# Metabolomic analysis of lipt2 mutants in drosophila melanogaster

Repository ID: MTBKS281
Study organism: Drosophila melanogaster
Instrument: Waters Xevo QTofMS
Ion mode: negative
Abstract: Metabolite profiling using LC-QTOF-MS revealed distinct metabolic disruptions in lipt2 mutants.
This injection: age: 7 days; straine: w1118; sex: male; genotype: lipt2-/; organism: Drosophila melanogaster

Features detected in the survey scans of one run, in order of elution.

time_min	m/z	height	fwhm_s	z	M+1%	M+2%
18.90	144.974	6.1e0	4	-	-	-
18.90	221.022	5.1e0	5	-	-	-
18.90	165.917	4.1e0	6	-	-	-
18.91	217.002	2.7e1	3	-	-	-
18.91	202.093	6.1e0	6	-	-	-
18.93	118.931	1.4e1	10	-	-	-
18.93	74.940	3.0e0	4	-	-	-
18.94	197.807	5.1e0	6	-	-	-
18.95	94.928	2.3e1	15	-	-	-
18.95	225.938	9.1e0	9	-	-	-
18.95	170.909	8.1e0	8	-	-	-
18.96	119.039	9.1e0	9	-	-	-
18.96	159.845	6.1e0	6	-	-	-
18.96	157.994	5.1e0	5	-	-	-
18.96	185.884	4.1e0	11	-	-	-
18.96	306.988	2.0e0	8	-	-	-
18.97	181.075	2.0e1	6	-	-	-
18.97	192.960	1.9e1	5	-	-	-
18.97	174.888	4.1e0	5	-	-	-
18.98	168.841	2.3e1	6	-	-	-
18.98	182.837	1.1e1	4	-	-	-
18.98	168.916	1.0e1	13	-	-	-
19.01	217.050	1.7e1	8	-	-	-
19.01	96.920	8.1e0	6	-	-	-
19.01	349.969	5.1e0	8	-	-	-
19.01	244.787	3.0e0	6	-	-	-
19.03	158.993	8.1e0	6	-	-	-
19.03	190.864	6.6e0	4	-	-	-
19.04	293.899	5.1e0	9	-	-	-
19.04	152.885	4.1e0	4	-	-	-
19.06	219.853	1.1e1	6	-	-	-
19.06	194.878	7.1e0	2	-	-	-
19.06	120.925	4.1e0	6	-	-	-
19.08	118.971	1.4e1	10	-	-	-
19.08	333.989	5.1e0	3	-	-	-
19.08	136.895	3.0e0	6	-	-	-
19.08	290.984	2.0e0	7	-	-	-
19.09	249.982	1.1e1	11	-	-	-
19.09	377.081	5.1e0	4	-	-	-
19.09	218.053	3.0e0	3	-	-	-
